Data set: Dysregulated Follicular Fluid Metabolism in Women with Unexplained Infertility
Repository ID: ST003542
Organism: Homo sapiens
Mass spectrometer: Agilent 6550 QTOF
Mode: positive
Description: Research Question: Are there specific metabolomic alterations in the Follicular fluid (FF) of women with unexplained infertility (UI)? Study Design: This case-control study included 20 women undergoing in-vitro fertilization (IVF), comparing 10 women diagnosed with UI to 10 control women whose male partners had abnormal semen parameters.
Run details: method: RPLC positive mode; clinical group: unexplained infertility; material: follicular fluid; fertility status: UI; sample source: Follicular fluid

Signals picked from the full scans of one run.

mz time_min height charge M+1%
144.0987 6.11 3.2e3 - -
216.1205 6.11 2.9e3 - -
154.1211 6.11 2.8e3 - -
346.2518 6.11 2.8e3 - -
665.3679 6.11 2.7e3 - -
629.3923 6.16 1.6e4 1 37
565.3530 6.16 1.4e4 1 31
420.2309 6.16 1.4e4 - -
400.2835 6.16 1.0e4 - -
399.2533 6.16 9.1e3 - -
197.1498 6.16 8.4e3 - -
114.1259 6.16 5.5e3 - -
223.1651 6.16 4.8e3 - -
527.3614 6.16 4.8e3 - -
491.3165 6.16 4.7e3 - -
305.1670 6.16 3.3e3 - -
108.0789 6.21 1.6e4 - -
414.2661 6.21 9.7e3 - -
136.1100 6.21 8.8e3 - -
643.3715 6.21 7.8e3 - -
255.1903 6.21 7.4e3 - -
331.0383 6.21 6.5e3 - -
125.0940 6.21 6.3e3 - -
412.3205 6.21 5.6e3 - -
327.1998 6.21 5.3e3 - -
523.2703 6.21 4.6e3 - -
322.1953 6.21 4.6e3 - -
149.1043 6.21 4.4e3 - -
499.3667 6.21 3.7e3 - -
349.1925 6.21 3.7e3 - -
329.1291 6.21 3.6e3 - -
243.1007 6.21 3.2e3 - -
267.1534 6.21 3.1e3 - -
465.3119 6.21 2.9e3 - -
376.0951 6.26 7.4e3 - -
237.1803 6.26 6.7e3 - -
503.3148 6.26 5.5e3 - -
513.2321 6.26 5.4e3 - -
352.2076 6.26 5.0e3 - -
284.9969 6.26 4.4e3 - -
562.3345 6.26 4.3e3 - -
353.0197 6.26 4.3e3 - -
307.1844 6.26 3.7e3 - -
247.1636 6.26 3.4e3 - -
281.2071 6.26 2.6e3 - -
435.2472 6.31 1.7e4 - -
543.0299 6.31 1.6e4 - -
293.1046 6.31 9.6e3 - -
545.0276 6.31 8.9e3 - -
265.1029 6.31 7.7e3 - -
451.2448 6.31 7.4e3 - -
502.2967 6.31 7.3e3 - -
267.1906 6.31 6.3e3 - -
296.2100 6.31 5.2e3 - -
414.2975 6.31 3.7e3 - -
562.2871 6.31 3.5e3 - -
262.2331 6.31 3.5e3 - -
217.1188 6.31 3.1e3 - -
215.1398 6.31 2.6e3 - -
403.1696 6.37 1.2e4 - -
493.2641 6.37 1.2e4 - -
435.3263 6.37 1.0e4 - -
385.1588 6.37 1.0e4 1 26
511.2820 6.37 9.4e3 - -
193.1342 6.37 8.6e3 - -
371.2703 6.37 7.6e3 - -
452.2574 6.37 6.0e3 - -
377.1866 6.37 5.7e3 - -
337.2150 6.37 5.6e3 - -
413.1312 6.37 5.2e3 - -
227.1730 6.37 5.1e3 - -
181.1555 6.37 4.7e3 - -
301.0707 6.37 4.2e3 - -
371.1909 6.37 4.1e3 - -
202.1038 6.37 4.1e3 - -
227.1965 6.37 4.1e3 - -
441.1395 6.37 3.9e3 - -
345.2332 6.37 3.8e3 - -
163.1453 6.37 3.4e3 - -
515.2879 6.37 3.3e3 - -
278.1815 6.42 1.7e4 2 34
469.3204 6.42 1.5e4 1 30
429.1849 6.42 1.2e4 - -
269.1882 6.42 1.2e4 1 26
465.2603 6.42 1.0e4 - -
376.2786 6.42 1.0e4 1 31
443.2811 6.42 7.7e3 - -
357.2540 6.42 7.5e3 - -
420.1966 6.42 4.3e3 - -
439.2728 6.42 4.3e3 - -
197.1279 6.42 4.1e3 - -
259.1663 6.42 4.1e3 - -
583.3122 6.42 4.1e3 - -
564.3029 6.42 3.9e3 - -
199.1443 6.42 3.8e3 - -
239.0487 6.42 3.8e3 - -
291.1899 6.42 3.8e3 - -
203.1392 6.42 3.3e3 - -
321.1993 6.42 3.0e3 - -
201.1238 6.42 3.0e3 - -
231.1702 6.42 2.8e3 - -
150.1256 6.42 2.7e3 - -
183.1131 6.42 2.6e3 - -
253.1901 6.46 1.6e4 - -
661.4371 6.46 1.4e4 1 46
360.2685 6.46 1.1e4 - -
138.0892 6.46 9.8e3 - -
473.2146 6.46 8.3e3 - -
251.1711 6.46 5.3e3 - -
283.1823 6.46 5.3e3 - -
521.2842 6.46 5.0e3 - -
469.1765 6.46 5.0e3 - -
226.2129 6.46 4.7e3 - -
182.1869 6.46 4.7e3 - -
457.2373 6.46 4.6e3 - -
169.0976 6.46 3.9e3 - -
205.1547 6.46 3.8e3 - -
365.2161 6.46 3.7e3 - -
237.1571 6.46 3.7e3 - -
499.2921 6.46 2.9e3 - -
377.2233 6.46 2.7e3 - -
261.1805 6.46 2.4e3 - -
699.3969 6.52 1.5e4 1 42
353.2051 6.52 1.4e4 - -
186.2184 6.52 1.3e4 - -
768.5268 6.52 1.2e4 1 40
255.1579 6.52 9.9e3 - -
362.7535 6.52 8.7e3 2 64
256.8469 6.52 7.5e3 - -
219.1460 6.52 6.0e3 - -
458.3237 6.52 6.0e3 - -
531.3922 6.52 5.7e3 - -
257.1864 6.52 5.0e3 - -
221.1139 6.52 4.8e3 - -
363.2090 6.52 4.6e3 - -
485.3078 6.52 4.4e3 - -
211.1651 6.52 4.1e3 - -
351.1522 6.52 3.9e3 - -
311.1590 6.52 3.4e3 - -
233.1540 6.52 3.0e3 - -
428.2798 6.57 1.3e4 1 29
490.3155 6.57 1.2e4 - -
479.2764 6.57 9.8e3 - -
350.2010 6.57 8.7e3 2 34
182.1510 6.57 7.6e3 - -
400.2789 6.57 6.5e3 - -
373.1724 6.57 5.9e3 - -
457.2930 6.57 5.3e3 - -
574.2776 6.57 5.2e3 - -
323.2151 6.57 3.6e3 - -
195.1715 6.57 3.2e3 - -
622.3070 6.57 3.1e3 - -
567.3556 6.62 1.2e4 1 38
434.7743 6.62 1.0e4 2 79
488.2990 6.62 7.5e3 - -
272.1234 6.62 5.6e3 - -
603.3330 6.62 4.0e3 - -
217.1571 6.62 3.9e3 - -
488.3355 6.68 1.3e4 - -
604.3450 6.68 9.5e3 - -
406.2376 6.68 5.9e3 - -
487.2987 6.68 4.5e3 - -
441.2896 6.68 3.9e3 - -
175.0132 6.68 3.8e3 - -
740.2791 6.68 3.4e3 - -
486.3166 6.68 3.2e3 - -
434.2655 6.72 1.5e4 - -
330.2583 6.72 1.3e4 - -
643.4075 6.72 1.2e4 - -
322.2072 6.72 9.0e3 2 34
502.3142 6.72 6.1e3 - -
289.1604 6.72 5.1e3 - -
214.2127 6.72 4.8e3 - -
411.1902 6.72 4.5e3 - -
357.1850 6.72 4.1e3 - -
200.1972 6.72 4.1e3 - -
442.2044 6.72 3.2e3 - -
107.5418 6.72 2.3e3 - -
644.4393 6.79 7.5e3 1 44
406.7795 6.79 6.1e3 2 61
485.2666 6.79 5.7e3 - -
502.3489 6.79 5.5e3 - -
366.2587 6.79 5.3e3 - -
500.2946 6.79 4.6e3 - -
601.3625 6.79 3.8e3 - -
617.3476 6.79 3.1e3 - -
149.0933 6.84 1.7e4 1 13
438.3147 6.84 1.7e4 1 32
851.3866 6.84 1.5e4 1 48
339.2450 6.84 1.2e4 - -
127.0360 6.84 8.6e3 - -
458.2457 6.84 8.3e3 - -
534.3410 6.84 7.8e3 - -
239.1602 6.84 7.0e3 - -
490.2717 6.84 6.4e3 - -
129.0525 6.84 4.9e3 - -
372.2150 6.84 4.8e3 - -
823.3640 6.84 4.6e3 - -
256.1004 6.84 4.5e3 - -
227.0801 6.84 4.3e3 - -
